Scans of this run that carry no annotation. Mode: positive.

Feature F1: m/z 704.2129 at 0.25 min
365.1050[1.00] 362.0963[0.41] 353.0909[0.06] 366.1089[0.06] 272.0647[0.04] 363.0986[0.03] 281.0695[0.03] 163.0594[0.02]

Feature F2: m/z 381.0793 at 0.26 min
381.0769[1.00] 210.0153[0.12] 275.1683[0.07] 111.1205[0.07] 258.0562[0.06] 245.0552[0.06] 223.0161[0.06] 211.0193[0.05] 98.9752[0.05] 163.0133[0.05]

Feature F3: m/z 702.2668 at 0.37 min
362.0971[1.00] 163.0602[0.30] 365.1064[0.18] 325.1113[0.16] 145.0495[0.16] 272.0657[0.10] 353.0936[0.10] 343.1223[0.07] 363.1015[0.07] 281.0683[0.06]

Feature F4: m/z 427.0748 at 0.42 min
279.0385[1.00] 261.0256[0.64] 201.0064[0.23] 177.0048[0.17] 174.0585[0.12] 219.0172[0.12] 153.0100[0.12] 189.0077[0.11] 195.0140[0.11] 237.0291[0.10]

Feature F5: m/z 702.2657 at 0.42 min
362.0952[1.00] 163.0605[0.22] 365.1070[0.15] 353.0944[0.10] 325.1095[0.09] 281.0702[0.07] 272.0623[0.06] 363.0938[0.05] 263.0566[0.05] 343.1192[0.05]

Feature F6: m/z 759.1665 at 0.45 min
483.1038[1.00] 279.0389[0.73] 321.0505[0.63] 435.0597[0.36] 603.1542[0.34] 261.0261[0.30] 417.0443[0.24] 419.0406[0.18] 322.0475[0.11] 622.0391[0.09]

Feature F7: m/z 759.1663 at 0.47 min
321.0496[1.00] 483.1016[0.92] 279.0379[0.68] 435.0565[0.57] 603.1432[0.44] 417.0475[0.26] 261.0290[0.24] 393.0720[0.17] 604.1445[0.16] 437.0567[0.12]

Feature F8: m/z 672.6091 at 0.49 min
362.0965[1.00] 353.0894[0.32] 279.0389[0.26] 263.0626[0.26] 191.0370[0.22] 483.1087[0.16] 321.0459[0.15] 200.0408[0.14] 209.0445[0.12] 272.0726[0.11]

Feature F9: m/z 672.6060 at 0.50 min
362.0946[1.00] 353.0915[0.51] 272.0637[0.42] 281.0714[0.30] 321.0497[0.18] 344.0799[0.15] 191.0359[0.15] 263.0583[0.13] 622.0372[0.12] 200.0454[0.11]

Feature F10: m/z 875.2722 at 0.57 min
362.0977[1.00] 353.0892[0.17] 533.1472[0.14] 364.1021[0.12] 363.1030[0.12] 464.0756[0.08] 560.6821[0.06] 454.0901[0.06] 270.0349[0.06] 627.0692[0.05]

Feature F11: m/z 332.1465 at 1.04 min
149.0588[1.00] 105.0321[0.33] 150.0583[0.10] 313.2054[0.08] 192.8671[0.07] 117.0585[0.06] 123.0481[0.06] 233.0710[0.05] 219.0202[0.05] 226.9538[0.05]

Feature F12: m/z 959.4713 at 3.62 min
286.1769[1.00] 183.1475[0.22] 287.1802[0.18] 211.1451[0.16] 385.2434[0.11] 242.1462[0.04] 189.1238[0.04] 858.6273[0.04] 212.1446[0.04] 729.3442[0.04]

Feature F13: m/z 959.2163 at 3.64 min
286.1759[1.00] 183.1488[0.32] 211.1425[0.23] 287.1766[0.16] 385.2383[0.10] 337.1064[0.08] 612.9227[0.07] 183.1874[0.07] 874.6903[0.06] 788.1147[0.06]

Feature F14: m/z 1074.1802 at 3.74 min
286.1759[1.00] 183.1474[0.22] 896.4090[0.12] 211.1446[0.11] 189.1331[0.11] 979.4814[0.09] 286.2205[0.08] 946.1353[0.08] 774.6635[0.08] 813.0428[0.07]

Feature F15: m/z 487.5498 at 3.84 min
385.0486[1.00] 311.0786[0.48] 367.0382[0.20] 455.9910[0.18] 349.0262[0.14] 156.0136[0.10] 386.0555[0.10] 350.0400[0.10] 390.0481[0.09] 376.0496[0.09]

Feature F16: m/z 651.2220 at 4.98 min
337.1017[1.00] 338.1060[0.23] 602.0458[0.10] 622.0167[0.09] 444.8762[0.09] 331.1956[0.09] 251.9380[0.08] 474.4958[0.08] 602.2595[0.08] 325.0069[0.07]

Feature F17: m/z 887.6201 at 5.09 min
226.1187[1.00] 211.1432[0.38] 183.1482[0.36] 197.1259[0.32] 217.1349[0.29] 136.0713[0.25] 185.0927[0.22] 453.2463[0.20] 201.1239[0.18] 697.3638[0.16]

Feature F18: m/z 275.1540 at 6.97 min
275.1535[1.00] 239.1303[0.16] 257.1355[0.15] 258.1479[0.07] 232.9941[0.06] 167.1280[0.05] 170.8622[0.05] 169.0346[0.05] 179.0268[0.05] 148.9836[0.05]

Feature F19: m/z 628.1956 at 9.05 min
355.0697[1.00] 299.0609[0.58] 223.0623[0.46] 285.0099[0.45] 225.0409[0.42] 356.0686[0.36] 300.0627[0.27] 371.1016[0.23] 224.0607[0.16] 281.0513[0.15]

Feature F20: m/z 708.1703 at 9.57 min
184.0721[1.00] 708.1663[0.32] 185.0757[0.15] 361.0260[0.14] 357.0711[0.13] 224.0636[0.12] 356.0659[0.09] 86.0967[0.09] 359.0731[0.09] 98.9860[0.08]

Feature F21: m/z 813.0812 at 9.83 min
184.0745[1.00] 505.3296[0.14] 737.4922[0.13] 389.2553[0.13] 175.1358[0.12] 679.4616[0.12] 563.3798[0.10] 371.2415[0.09] 447.3024[0.09] 176.1340[0.08]

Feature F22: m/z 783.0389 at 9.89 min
184.0730[1.00] 533.3232[0.12] 417.2443[0.09] 475.2841[0.08] 591.3702[0.06] 649.4143[0.06] 357.0704[0.06] 203.1294[0.05] 399.2402[0.04] 765.4750[0.04]

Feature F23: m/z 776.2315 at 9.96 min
355.0687[1.00] 299.0626[0.61] 359.0284[0.44] 429.0871[0.31] 285.0091[0.26] 223.0649[0.25] 371.1018[0.25] 356.0709[0.24] 357.0687[0.22] 300.0597[0.18]

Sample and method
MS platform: maXis
Method: positive ESI, C18 RP-UPLC, maXis Impact, methanol blank
Run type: blank
